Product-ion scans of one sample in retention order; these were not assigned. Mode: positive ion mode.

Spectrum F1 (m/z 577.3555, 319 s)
577.3554 = 100%
505.3334 = 47%
506.3379 = 13%
289.1915 = 12%
317.1841 = 5%
176.1071 = 4%
116.0693 = 3%
507.3386 = 3%
263.1404 = 3%
245.1660 = 3%
188.1425 = 2%

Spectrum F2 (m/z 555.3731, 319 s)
131.0700 = 100%
455.3115 = 22%
277.0876 = 17%
103.0746 = 15%
357.2780 = 13%
523.3514 = 12%
117.0874 = 12%
456.3137 = 10%
132.0728 = 9%
120.0804 = 8%
166.0866 = 8%
314.1564 = 7%
135.1141 = 7%
512.3528 = 7%
552.3221 = 7%
553.3352 = 7%
213.1600 = 7%
324.2263 = 7%
215.1392 = 6%
413.2953 = 6%
493.3153 = 6%
337.2494 = 6%
165.0857 = 6%
502.3237 = 6%
84.0791 = 6%
441.2977 = 6%
536.3647 = 6%
314.0507 = 6%

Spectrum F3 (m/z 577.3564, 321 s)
577.3561 = 100%
505.3342 = 44%
506.3370 = 14%
507.3412 = 2%
289.1910 = 2%

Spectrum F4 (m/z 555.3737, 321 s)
131.0701 = 100%
103.0742 = 27%
277.0872 = 22%
455.3146 = 15%
213.1578 = 15%
175.1327 = 10%
117.0893 = 9%
456.3146 = 9%
225.1606 = 8%
263.0970 = 8%
275.0805 = 8%
221.1518 = 7%
523.3605 = 7%
183.1518 = 7%
263.1372 = 7%
166.0852 = 7%
253.1435 = 6%
176.1223 = 6%
553.2810 = 6%
120.0815 = 6%
168.1108 = 6%
552.3256 = 6%
197.1361 = 6%
129.0735 = 5%
194.1200 = 5%
417.0392 = 5%
335.1876 = 5%
279.2040 = 5%

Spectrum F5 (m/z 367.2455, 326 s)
367.2446 = 100%
365.2257 = 20%
245.1353 = 19%
351.3345 = 16%
188.1399 = 16%
134.1015 = 15%
161.1152 = 15%
175.1079 = 14%
236.1515 = 14%
139.1085 = 13%
119.0840 = 13%
145.1015 = 13%
235.1506 = 13%
112.0766 = 12%
163.0433 = 12%
217.7753 = 12%
250.1838 = 12%
311.1544 = 12%
150.1277 = 12%
187.0752 = 12%
243.1682 = 12%
128.0658 = 12%
273.1780 = 12%
258.0587 = 12%
266.1853 = 12%
123.0781 = 11%
285.1380 = 11%
157.1071 = 11%

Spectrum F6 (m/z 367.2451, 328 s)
367.2453 = 100%
135.1164 = 15%
365.1912 = 14%
365.2643 = 14%
199.1069 = 13%
159.1189 = 13%
165.0931 = 13%
133.1054 = 12%
143.0764 = 10%
176.0720 = 10%
96.0452 = 9%
217.0835 = 9%
283.1776 = 9%
148.0837 = 9%
191.1046 = 9%
256.2002 = 8%
110.0694 = 8%
189.1255 = 8%
300.1409 = 8%
353.1390 = 8%
153.0895 = 8%
345.1084 = 8%
121.0662 = 8%
307.2672 = 8%
309.1239 = 8%
58.9827 = 8%
161.0870 = 8%
214.1004 = 8%

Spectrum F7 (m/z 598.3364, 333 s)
162.0551 = 100%
208.0603 = 49%
190.0499 = 46%
146.0590 = 19%
163.0595 = 13%
337.2524 = 13%
209.0629 = 13%
188.0712 = 9%
355.2608 = 9%
180.1032 = 9%
191.0543 = 7%
159.0887 = 7%
205.0962 = 6%
192.0695 = 5%
185.1310 = 5%
161.1328 = 5%
319.2433 = 5%
353.2397 = 5%
207.1428 = 5%
125.0955 = 4%
541.3488 = 4%
542.3375 = 4%
121.1025 = 4%
189.0703 = 4%
206.1025 = 4%
145.0987 = 4%

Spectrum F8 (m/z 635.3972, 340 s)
635.3978 = 100%
563.3769 = 28%
564.3787 = 10%
565.3806 = 2%
337.2340 = 2%
447.2943 = 1%
505.3357 = 1%

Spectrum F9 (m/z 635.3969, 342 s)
635.3972 = 100%
563.3746 = 31%
564.3804 = 9%
565.3801 = 2%
505.3399 = 2%
286.1794 = 1%
413.2629 = 1%
355.2611 = 1%
310.2592 = 1%
170.0674 = 1%

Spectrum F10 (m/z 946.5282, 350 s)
315.1700 = 100%
462.2372 = 83%
412.2229 = 79%
263.1390 = 71%
577.3018 = 71%
287.1743 = 61%
569.3327 = 55%
229.1553 = 44%
716.3987 = 36%
525.3072 = 35%
428.2513 = 34%
541.3380 = 34%
717.4066 = 32%
116.0706 = 31%
456.2484 = 30%
831.4634 = 29%
438.2376 = 28%
463.2403 = 27%
578.3040 = 27%
413.2242 = 26%
316.1726 = 26%
603.3142 = 26%
384.2276 = 25%
497.3123 = 25%
208.0596 = 24%
832.4688 = 24%
570.3357 = 23%
271.1431 = 20%

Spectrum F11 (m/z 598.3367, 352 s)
162.0556 = 100%
208.0608 = 69%
355.2631 = 61%
190.0502 = 56%
146.0602 = 21%
356.2656 = 15%
209.0640 = 11%
163.0594 = 10%
191.0534 = 8%
245.1529 = 5%

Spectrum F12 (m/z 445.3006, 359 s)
445.2983 = 100%
306.2812 = 15%
105.0697 = 14%
131.0699 = 9%
135.0791 = 9%
153.1017 = 9%
174.1295 = 9%
163.1081 = 8%
135.1187 = 8%
147.1174 = 8%
235.1167 = 8%
243.1714 = 8%
121.1010 = 7%
175.1131 = 7%
347.1724 = 7%
145.1025 = 7%
194.1064 = 7%
427.2501 = 7%
136.0841 = 6%
139.1180 = 6%
149.0952 = 6%
191.1062 = 6%
443.2814 = 6%
159.1190 = 6%
442.3759 = 6%
392.2972 = 5%
181.1064 = 5%
213.1257 = 5%

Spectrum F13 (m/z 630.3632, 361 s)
374.2213 = 100%
261.1388 = 61%
227.1559 = 52%
402.2188 = 35%
375.2279 = 35%
515.3009 = 17%
262.1413 = 15%
169.0768 = 12%
403.2237 = 11%
289.1328 = 10%
130.0656 = 8%
210.1269 = 8%
228.1564 = 7%
516.2960 = 6%
244.1115 = 6%
175.0869 = 6%
120.0794 = 6%
229.1570 = 6%
158.0834 = 5%
116.0703 = 5%
376.2322 = 5%
487.3022 = 4%
170.0814 = 4%
144.0782 = 4%

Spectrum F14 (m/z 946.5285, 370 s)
462.2379 = 100%
263.1388 = 78%
315.1707 = 73%
577.2992 = 66%
287.1746 = 61%
412.2221 = 57%
831.4650 = 56%
716.3993 = 54%
569.3311 = 52%
525.3051 = 44%
428.2525 = 43%
541.3366 = 40%
832.4648 = 36%
229.1541 = 34%
578.3027 = 32%
384.2276 = 30%
603.3174 = 29%
463.2416 = 28%
116.0700 = 24%
264.1419 = 22%
456.2476 = 21%
438.2368 = 21%
717.4036 = 21%
497.3101 = 18%
640.3673 = 17%
718.3783 = 17%
542.3395 = 16%
684.3917 = 15%

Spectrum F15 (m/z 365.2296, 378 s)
365.2288 = 100%
189.0898 = 17%
187.1077 = 16%
282.0223 = 16%
110.0714 = 13%
152.1953 = 13%
94.0701 = 12%
216.1295 = 12%
248.9901 = 12%
199.0086 = 12%
107.0813 = 11%
175.0814 = 11%
95.0851 = 11%
105.0687 = 11%
218.9443 = 11%
227.1472 = 11%
230.0779 = 11%
255.1827 = 11%
315.9733 = 11%
131.0844 = 10%
248.0562 = 10%
121.0661 = 10%
225.0250 = 10%
230.1925 = 10%
334.1724 = 10%
211.1131 = 10%
228.1551 = 9%
133.0950 = 9%

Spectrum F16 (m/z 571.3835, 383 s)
315.2412 = 100%
202.1582 = 68%
343.2380 = 32%
168.1747 = 32%
344.2407 = 25%
250.1795 = 20%
316.2446 = 19%
203.1661 = 17%
313.2713 = 12%
116.0687 = 12%
222.1874 = 10%
117.0683 = 9%
456.3195 = 8%
147.1190 = 8%
169.1783 = 8%
105.0676 = 7%
131.0822 = 7%
229.1534 = 7%
289.2125 = 7%
315.2930 = 6%
266.2076 = 6%
349.2161 = 6%
267.2111 = 6%
185.1325 = 5%
120.0827 = 5%
204.1785 = 5%
518.3240 = 5%
329.2160 = 5%

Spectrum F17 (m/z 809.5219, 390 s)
809.5208 = 100%
737.5018 = 6%
335.2165 = 3%
403.1880 = 2%
739.5029 = 2%
738.5046 = 1%
482.2946 = 1%
351.2515 = 1%
337.2280 = 1%
443.2578 = 1%
481.2163 = 1%
486.2255 = 1%
795.4350 = 1%
427.2892 = 1%
131.0678 = 1%
502.6839 = 1%
410.2660 = 1%
336.2246 = 1%
337.2683 = 1%
576.3270 = 1%
459.1346 = 1%
544.4470 = 1%
513.3593 = 1%
99.0808 = 1%
487.3190 = 1%
126.0734 = 1%
590.8010 = 1%
281.2236 = 1%

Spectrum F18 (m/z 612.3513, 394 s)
319.2233 = 100%
162.0547 = 72%
208.0605 = 37%
369.2787 = 29%
190.0504 = 25%
315.1924 = 21%
301.2144 = 14%
320.2289 = 13%
227.1414 = 12%
93.0682 = 11%
163.0586 = 10%
146.0585 = 9%
370.2839 = 7%
133.1015 = 7%
199.1489 = 7%
525.8519 = 6%
425.2592 = 6%
371.2863 = 5%
318.2458 = 5%
349.2346 = 5%
355.2599 = 5%
337.2581 = 5%
317.2090 = 5%
209.0636 = 5%
83.0469 = 5%
226.1388 = 5%
175.1184 = 4%
191.0589 = 4%

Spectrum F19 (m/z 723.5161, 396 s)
427.2814 = 100%
319.2242 = 55%
428.2836 = 28%
429.2940 = 12%
320.2277 = 10%
301.2137 = 9%
425.2647 = 6%
426.2691 = 6%
635.4133 = 5%

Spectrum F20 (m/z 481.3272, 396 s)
481.3279 = 100%
397.2726 = 15%
308.2973 = 12%
215.1867 = 12%
309.3030 = 10%
398.2751 = 9%
463.2764 = 8%
479.3076 = 8%
230.1263 = 8%
293.2072 = 7%
175.0763 = 7%
180.0671 = 7%
157.0926 = 7%
331.2048 = 6%
306.2755 = 6%
237.1178 = 6%
213.0399 = 6%
262.8228 = 6%
291.1276 = 6%
82.0786 = 6%
131.0845 = 6%
466.2978 = 6%
287.8838 = 6%
178.1356 = 5%
95.0851 = 5%
363.2635 = 5%
135.0817 = 5%
462.3568 = 5%

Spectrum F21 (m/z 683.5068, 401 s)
683.5063 = 100%
427.2799 = 4%
353.1743 = 2%
681.4246 = 2%
351.1856 = 1%
667.4203 = 1%
567.3277 = 1%
428.2820 = 1%
274.1286 = 1%
350.2438 = 1%
237.1670 = 1%
121.1166 = 1%
483.7929 = 1%
680.9445 = 1%
339.2925 = 1%
334.2311 = 1%
355.2506 = 1%
309.2592 = 1%
415.2670 = 1%
375.6900 = 1%
447.2415 = 1%
681.4766 = 1%
681.4877 = 1%
395.2292 = 1%
514.3088 = 1%
666.4106 = 1%
180.0993 = 1%
424.2845 = 1%

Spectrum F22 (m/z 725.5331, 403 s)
427.2824 = 100%
425.2662 = 28%
428.2852 = 26%
426.2692 = 8%
429.2891 = 4%

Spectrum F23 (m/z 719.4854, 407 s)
425.2669 = 100%
317.2083 = 55%
427.2810 = 36%
426.2701 = 20%
318.2119 = 9%
428.2849 = 7%

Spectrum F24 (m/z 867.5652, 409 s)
867.5641 = 100%
131.0715 = 8%
465.2979 = 6%
428.2851 = 4%
796.5905 = 3%
796.5408 = 3%
467.2564 = 3%
572.2934 = 3%
425.2665 = 3%
453.3271 = 3%
485.3300 = 3%
184.0695 = 3%
317.2085 = 3%
603.3498 = 3%
335.2388 = 3%
463.0674 = 3%
211.0717 = 3%
412.2090 = 3%
466.9900 = 3%
865.5437 = 3%
175.1344 = 3%
397.3116 = 3%
406.6992 = 3%
390.1571 = 2%
653.2754 = 2%
553.2508 = 2%
553.3490 = 2%
132.1109 = 2%

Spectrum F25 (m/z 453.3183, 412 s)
147.1177 = 100%
361.2610 = 88%
317.2046 = 85%
187.1439 = 82%
357.2750 = 77%
397.2622 = 77%
299.1121 = 65%
196.1140 = 63%
269.0309 = 63%
293.1767 = 63%
332.9746 = 63%
239.0381 = 62%
202.1085 = 61%
97.1002 = 60%
175.0659 = 60%
408.6696 = 60%
165.0931 = 58%
316.1893 = 58%
49.9790 = 57%
121.1056 = 57%
113.0975 = 56%
135.1326 = 56%
376.9239 = 56%
349.1829 = 55%
110.1049 = 54%
149.1336 = 54%
133.0286 = 53%
195.1408 = 53%

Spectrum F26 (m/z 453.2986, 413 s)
453.2989 = 100%
335.1866 = 26%
317.2441 = 23%
191.1111 = 21%
357.2707 = 20%
451.2351 = 19%
437.3456 = 17%
331.1703 = 16%
169.0734 = 15%
133.1026 = 15%
121.1027 = 15%
371.3673 = 14%
257.2247 = 14%
215.1850 = 13%
293.2325 = 13%
300.2029 = 13%
107.0875 = 13%
108.0493 = 13%
158.9644 = 13%
225.0490 = 13%
115.0381 = 13%
119.0861 = 13%
137.0970 = 13%
242.1369 = 13%
203.0138 = 13%
245.1064 = 12%
219.1740 = 12%
339.1881 = 12%

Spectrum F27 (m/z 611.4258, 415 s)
317.2088 = 100%
318.2101 = 14%
192.0658 = 10%
343.2200 = 8%
427.2792 = 8%
249.1785 = 8%
336.1287 = 8%
319.2294 = 6%
355.2130 = 5%
608.3788 = 5%
241.1943 = 5%
53.8940 = 5%
384.1638 = 5%
502.8225 = 5%
135.1302 = 5%
117.0889 = 5%
87.0489 = 5%
112.0449 = 5%
91.0539 = 5%
132.0741 = 5%
146.0617 = 5%
268.0729 = 5%
272.0651 = 5%
609.3782 = 5%
95.0832 = 5%
110.9806 = 5%
255.9996 = 5%
329.1979 = 5%

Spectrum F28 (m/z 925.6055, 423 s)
925.6063 = 100%
922.0096 = 15%
427.2742 = 9%
301.1447 = 6%
517.2786 = 6%
478.3106 = 5%
525.2169 = 4%
193.9705 = 4%
342.2152 = 4%
263.1934 = 4%
923.4797 = 4%
175.1340 = 4%
854.5938 = 4%
534.2810 = 4%
853.5856 = 4%
104.0755 = 4%
231.0620 = 4%
603.6365 = 4%
922.9946 = 4%
459.3180 = 4%
229.1140 = 4%
402.1488 = 4%
238.1596 = 4%
440.1737 = 4%
525.3126 = 4%
131.0662 = 3%
523.1369 = 3%
265.1644 = 3%

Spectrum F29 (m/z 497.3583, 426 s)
495.3075 = 100%
497.3589 = 94%
155.0141 = 63%
98.9852 = 43%
329.2144 = 40%
349.1676 = 28%
429.2914 = 25%
411.2422 = 23%
175.0972 = 23%
400.2574 = 23%
153.0844 = 22%
215.0904 = 22%
259.2094 = 21%
251.2129 = 21%
417.2822 = 21%
173.1116 = 21%
441.3724 = 21%
137.0644 = 20%
271.1870 = 20%
381.2003 = 20%
422.1858 = 20%
116.0724 = 20%
147.0789 = 20%
219.0120 = 20%
278.8983 = 20%
331.1783 = 20%
188.1534 = 20%
209.1320 = 20%

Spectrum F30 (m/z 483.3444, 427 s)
483.3435 = 100%
481.3280 = 13%
389.2110 = 8%
447.2552 = 7%
448.2529 = 6%
89.0374 = 6%
149.0966 = 6%
303.1793 = 6%
370.1921 = 6%
400.2457 = 6%
445.7731 = 6%
189.0900 = 6%
229.0058 = 6%
305.1694 = 6%
230.9171 = 6%
458.9903 = 5%
205.1380 = 5%
177.1182 = 5%
175.1421 = 5%
215.0905 = 5%
232.1755 = 5%
343.1023 = 5%
345.1749 = 5%
418.3308 = 5%
151.0713 = 5%
249.1660 = 5%
269.2069 = 5%
410.2705 = 5%

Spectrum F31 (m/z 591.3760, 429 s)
591.3700 = 100%
555.3608 = 40%
555.8654 = 40%
247.2056 = 20%
131.0737 = 19%
323.2529 = 18%
556.3621 = 17%
291.2282 = 16%
89.0580 = 15%
109.0981 = 14%
301.1531 = 13%
245.1375 = 13%
149.0942 = 12%
533.3351 = 12%
165.0898 = 10%
588.3930 = 10%
117.0899 = 10%
221.1178 = 9%
235.0682 = 9%
363.3392 = 9%
135.1204 = 9%
419.2502 = 8%
574.3917 = 8%
589.2535 = 8%
139.1155 = 8%
483.3430 = 8%
121.0684 = 8%
252.1213 = 8%

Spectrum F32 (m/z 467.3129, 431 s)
467.3126 = 100%
317.2438 = 14%
318.2487 = 3%
465.2821 = 3%
357.2313 = 3%
149.0973 = 2%
429.2965 = 2%
135.0794 = 2%
451.3193 = 2%
465.3098 = 2%
372.3103 = 2%
393.2449 = 1%
461.5330 = 1%
107.0823 = 1%
109.0993 = 1%
256.1206 = 1%
339.2227 = 1%
155.0943 = 1%
197.1286 = 1%
371.2904 = 1%
110.1027 = 1%
147.1024 = 1%
234.1486 = 1%
257.1110 = 1%
126.0601 = 1%
215.1783 = 1%
297.0369 = 1%
115.0786 = 1%

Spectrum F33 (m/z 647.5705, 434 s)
346.2706 = 100%
347.2749 = 25%
324.2880 = 19%
345.2370 = 9%
325.2946 = 6%

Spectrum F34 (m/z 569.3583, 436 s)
569.3561 = 100%
361.1886 = 8%
540.3455 = 8%
133.0867 = 7%
533.3481 = 6%
567.3682 = 6%
87.0470 = 6%
313.2074 = 6%
109.0985 = 5%
536.3559 = 5%
107.0474 = 5%
321.2608 = 5%
150.8691 = 5%
329.2847 = 5%
535.2957 = 5%
180.0778 = 5%
170.0468 = 5%
79.0666 = 5%
273.1353 = 5%
198.1320 = 5%
202.0915 = 5%
221.1326 = 5%
250.9957 = 5%
265.1355 = 5%
269.1663 = 5%
164.0720 = 4%
114.0573 = 4%
244.1674 = 4%

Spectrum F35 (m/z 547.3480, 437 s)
547.3440 = 100%
117.0907 = 11%
317.1585 = 9%
518.3349 = 9%
103.0385 = 7%
345.2451 = 6%
501.2548 = 6%
545.3016 = 6%
511.3367 = 5%
518.8267 = 5%
125.0955 = 5%
135.1071 = 5%
151.0767 = 5%
211.1032 = 5%
240.9937 = 5%
267.1657 = 5%
430.7498 = 5%
147.0646 = 5%
182.0600 = 5%
194.1091 = 4%
393.2355 = 4%
133.1043 = 4%
473.2911 = 4%
233.0730 = 4%
128.9401 = 4%
301.1405 = 4%
119.0817 = 4%
184.0234 = 4%

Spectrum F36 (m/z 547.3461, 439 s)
547.3429 = 100%
387.2170 = 12%
518.8267 = 10%
87.0489 = 9%
167.0658 = 9%
222.1270 = 9%
91.0673 = 9%
145.0680 = 8%
103.0424 = 8%
109.0664 = 8%
121.0640 = 8%
317.1560 = 8%
320.1820 = 7%
309.2060 = 7%
157.1201 = 7%
352.2094 = 7%
239.1231 = 7%
89.0599 = 7%
184.1178 = 7%
433.2662 = 7%
121.1030 = 7%
137.0598 = 7%
383.1788 = 7%
386.2709 = 7%
368.1449 = 7%
518.8719 = 7%
226.0420 = 6%
299.1842 = 6%

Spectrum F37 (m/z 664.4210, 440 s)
664.4185 = 100%
628.4062 = 38%
628.9088 = 36%
629.4098 = 30%
233.1565 = 16%
117.0922 = 16%
131.0721 = 16%
345.2488 = 15%
363.1500 = 14%
346.2715 = 13%
661.4653 = 13%
113.9639 = 11%
368.2594 = 10%
339.2184 = 10%
340.2362 = 10%
468.2379 = 9%
353.2064 = 9%
95.0832 = 9%
558.0393 = 9%
81.0821 = 9%
289.1944 = 9%
259.1393 = 9%
482.1246 = 9%
187.1188 = 9%
209.1322 = 8%
259.2046 = 8%
662.6420 = 8%
399.2721 = 8%

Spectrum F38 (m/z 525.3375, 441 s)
525.3309 = 100%
481.3660 = 28%
496.8207 = 17%
107.0804 = 15%
197.1343 = 12%
154.0824 = 12%
353.3147 = 10%
482.3676 = 10%
175.0422 = 9%
111.0756 = 9%
123.0473 = 9%
228.8736 = 9%
447.2783 = 9%
133.0894 = 9%
522.3578 = 9%
174.0704 = 8%
108.0866 = 8%
117.0907 = 8%
230.0631 = 8%
309.9109 = 8%
198.0481 = 8%
226.0366 = 8%
301.1372 = 8%
384.2031 = 8%
174.0914 = 8%
334.1764 = 8%
342.8300 = 8%
523.3239 = 8%

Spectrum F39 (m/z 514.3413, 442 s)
505.2946 = 100%
389.2132 = 94%
256.2671 = 82%
506.3043 = 63%
171.0984 = 61%
353.1877 = 59%
447.2506 = 58%
226.1075 = 54%
113.0637 = 54%
231.1711 = 53%
152.0669 = 50%
162.0877 = 46%
131.0709 = 46%
233.7656 = 45%
201.1149 = 45%
324.9486 = 44%
115.0595 = 43%
321.2316 = 43%
427.3611 = 43%
117.0540 = 42%
248.1421 = 42%
255.1513 = 42%
406.1698 = 41%
95.0833 = 41%
178.1357 = 39%
240.1151 = 39%
283.2681 = 39%
314.1987 = 39%

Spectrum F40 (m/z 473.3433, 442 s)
473.3457 = 100%
141.0733 = 9%
355.2129 = 9%
470.3248 = 9%
295.1611 = 8%
205.0983 = 7%
147.1177 = 7%
163.9101 = 7%
109.0976 = 6%
262.1273 = 6%
355.9315 = 6%
356.1641 = 6%
261.1818 = 6%
287.0952 = 6%
187.0563 = 6%
97.1002 = 6%
138.0321 = 6%
159.0798 = 6%
213.1300 = 6%
136.9272 = 6%
199.1351 = 6%
241.0648 = 6%
209.0891 = 6%
253.1199 = 6%
358.1403 = 6%
173.0961 = 6%
278.0991 = 6%
281.0674 = 6%

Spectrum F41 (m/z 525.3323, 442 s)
525.3317 = 100%
355.2145 = 27%
177.1110 = 19%
321.2480 = 17%
331.1651 = 14%
362.7259 = 14%
496.3264 = 13%
261.0630 = 13%
161.1022 = 13%
309.2393 = 13%
327.2049 = 12%
119.0947 = 12%
146.1091 = 12%
265.1388 = 12%
346.1952 = 12%
250.0801 = 12%
301.1407 = 12%
184.0741 = 11%
522.3224 = 11%
229.0601 = 11%
356.2152 = 11%
491.3833 = 11%
184.0229 = 11%
343.2252 = 11%
128.1513 = 11%
313.1939 = 11%
461.2720 = 11%
463.1183 = 11%

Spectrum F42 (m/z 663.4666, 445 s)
663.4664 = 100%
661.4384 = 9%
161.1324 = 8%
628.4036 = 7%
117.0887 = 6%
625.4490 = 6%
363.2851 = 6%
343.2188 = 6%
645.4578 = 5%
103.0418 = 5%
108.0845 = 5%
393.3121 = 5%
186.1213 = 5%
628.9165 = 5%
357.2318 = 5%
255.1512 = 4%
261.1078 = 4%
265.1678 = 4%
211.1350 = 4%
355.2154 = 4%
133.0836 = 4%
368.3470 = 4%
155.0957 = 4%
233.1732 = 4%
305.1625 = 4%
239.0688 = 4%
336.1978 = 4%
462.9555 = 4%

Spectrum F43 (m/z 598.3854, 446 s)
321.2376 = 100%
569.3723 = 47%
301.1443 = 40%
562.3715 = 36%
322.2408 = 36%
117.0887 = 35%
175.1402 = 30%
302.1475 = 26%
131.0695 = 25%
309.2428 = 25%
562.8751 = 23%
91.1204 = 20%
569.4097 = 20%
427.2870 = 19%
115.0758 = 19%
311.2106 = 19%
107.0886 = 18%
569.8805 = 18%
162.0535 = 18%
227.0277 = 18%
311.2562 = 18%
385.8921 = 18%
184.0747 = 17%
293.2130 = 17%
299.2812 = 17%
328.2430 = 17%
56.9921 = 16%
378.2450 = 16%

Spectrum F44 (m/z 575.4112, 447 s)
575.4127 = 100%
540.8519 = 10%
117.0914 = 9%
540.3550 = 6%
131.0729 = 6%
451.2506 = 5%
103.0765 = 5%
103.0411 = 5%
317.1555 = 5%
99.0829 = 4%
133.0493 = 4%
119.0947 = 4%
146.0586 = 4%
394.1050 = 4%
362.2565 = 4%
427.2870 = 4%
161.0063 = 4%
291.1955 = 4%
111.1168 = 4%
432.1622 = 4%
240.1397 = 4%
356.2579 = 4%
168.1107 = 4%
319.2402 = 4%
242.1123 = 4%
121.1012 = 4%
186.1217 = 4%
540.0039 = 4%

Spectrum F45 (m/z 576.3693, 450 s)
576.3651 = 100%
175.1334 = 6%
547.3652 = 5%
375.1974 = 5%
574.4155 = 5%
540.8669 = 5%
117.0901 = 4%
140.1186 = 4%
103.0380 = 4%
337.2177 = 4%
87.0443 = 4%
540.3738 = 4%
81.0714 = 4%
433.2437 = 4%
532.6836 = 4%
131.0708 = 4%
357.2378 = 3%
233.1945 = 3%
389.2500 = 3%
491.1144 = 3%
217.1129 = 3%
189.0080 = 3%
218.1943 = 3%
547.9277 = 3%
137.1087 = 3%
219.0828 = 3%
233.0852 = 3%
547.8723 = 3%

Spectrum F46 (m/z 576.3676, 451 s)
576.3677 = 100%
547.3715 = 8%
117.0556 = 5%
221.1623 = 5%
321.2436 = 5%
103.0557 = 5%
95.0884 = 5%
108.0870 = 4%
540.8513 = 4%
296.3715 = 4%
433.2465 = 4%
162.8150 = 4%
259.1138 = 4%
573.3525 = 4%
117.0904 = 4%
125.0089 = 4%
103.0400 = 4%
99.0830 = 4%
216.1055 = 4%
237.1119 = 4%
276.0872 = 4%
448.3333 = 4%
568.8883 = 4%
161.0164 = 4%
291.2191 = 4%
429.2774 = 4%
419.3117 = 4%
165.0191 = 3%

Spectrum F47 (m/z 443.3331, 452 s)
443.3350 = 100%
165.0958 = 17%
95.0860 = 12%
121.1021 = 12%
123.1142 = 11%
247.2088 = 11%
147.1123 = 10%
249.1796 = 10%
111.0163 = 9%
175.1487 = 9%
203.1831 = 9%
425.3438 = 9%
119.0839 = 9%
91.0541 = 8%
81.0696 = 8%
79.0560 = 8%
215.1549 = 8%
109.1205 = 8%
135.1026 = 7%
149.1259 = 7%
423.3533 = 7%
63.9063 = 7%
151.0435 = 7%
247.0651 = 7%
257.2277 = 7%
163.1119 = 7%
171.1136 = 7%
247.1432 = 7%

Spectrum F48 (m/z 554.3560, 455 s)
554.3522 = 100%
525.3477 = 15%
505.3375 = 11%
255.1481 = 7%
252.1340 = 7%
146.1043 = 7%
497.3238 = 7%
163.0002 = 7%
552.3638 = 6%
167.0801 = 6%
495.3465 = 6%
207.0531 = 6%
139.1133 = 6%
152.0557 = 6%
166.0345 = 6%
518.8514 = 6%
357.2417 = 6%
371.1798 = 5%
313.2007 = 5%
331.2123 = 5%
329.1882 = 5%
305.2390 = 5%
389.3011 = 5%
229.0451 = 5%
305.0932 = 5%
329.0179 = 5%
155.0092 = 5%
175.0764 = 5%

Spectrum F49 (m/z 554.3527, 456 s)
554.3505 = 100%
525.3517 = 12%
175.1316 = 9%
525.8503 = 8%
155.0215 = 8%
313.1565 = 8%
371.2142 = 8%
534.2999 = 6%
281.1473 = 6%
440.3168 = 6%
496.3488 = 6%
315.1949 = 6%
206.1245 = 6%
230.1475 = 6%
252.1516 = 6%
184.0396 = 5%
206.0788 = 5%
434.8857 = 5%
133.0836 = 5%
290.0432 = 5%
390.2626 = 5%
429.2827 = 5%
471.3384 = 5%
539.2372 = 5%
276.2026 = 5%
303.2244 = 5%
447.2998 = 5%
109.0934 = 5%

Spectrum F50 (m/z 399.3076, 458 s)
399.3063 = 100%
123.0445 = 14%
115.9580 = 8%
121.1034 = 8%
137.1390 = 8%
123.1112 = 8%
379.3112 = 8%
311.2856 = 7%
93.0702 = 7%
147.1176 = 7%
212.1067 = 7%
317.9698 = 7%
107.0821 = 7%
287.1255 = 7%
344.1342 = 6%
131.0868 = 6%
97.0621 = 6%
172.1296 = 6%
327.1526 = 6%
335.9922 = 6%
163.0839 = 6%
245.0411 = 6%
397.2250 = 6%
189.0900 = 6%
122.1141 = 6%
251.1627 = 6%
303.2660 = 6%
312.0563 = 6%

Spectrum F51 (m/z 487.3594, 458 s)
487.3608 = 100%
245.0457 = 9%
111.0477 = 9%
441.8115 = 8%
161.9536 = 8%
206.9930 = 8%
160.1095 = 8%
159.0046 = 8%
107.0495 = 8%
144.0832 = 8%
195.0477 = 8%
389.3246 = 8%
408.2317 = 7%
159.1224 = 7%
244.9447 = 7%
149.0943 = 7%
218.9975 = 7%
222.9188 = 7%
267.0748 = 7%
301.1096 = 7%
354.0736 = 7%
485.3744 = 7%
189.1064 = 7%
431.3112 = 7%
185.1254 = 7%
437.1979 = 7%
251.1060 = 7%
263.0904 = 7%

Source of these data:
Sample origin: Mus musculus
Mass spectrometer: maXis
Material: feces
Treatment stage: Post-treatment
Treatment: drinking water only (control)
Time: day after treatment: d15
Method: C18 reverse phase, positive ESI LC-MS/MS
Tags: Metabolomics
Accession: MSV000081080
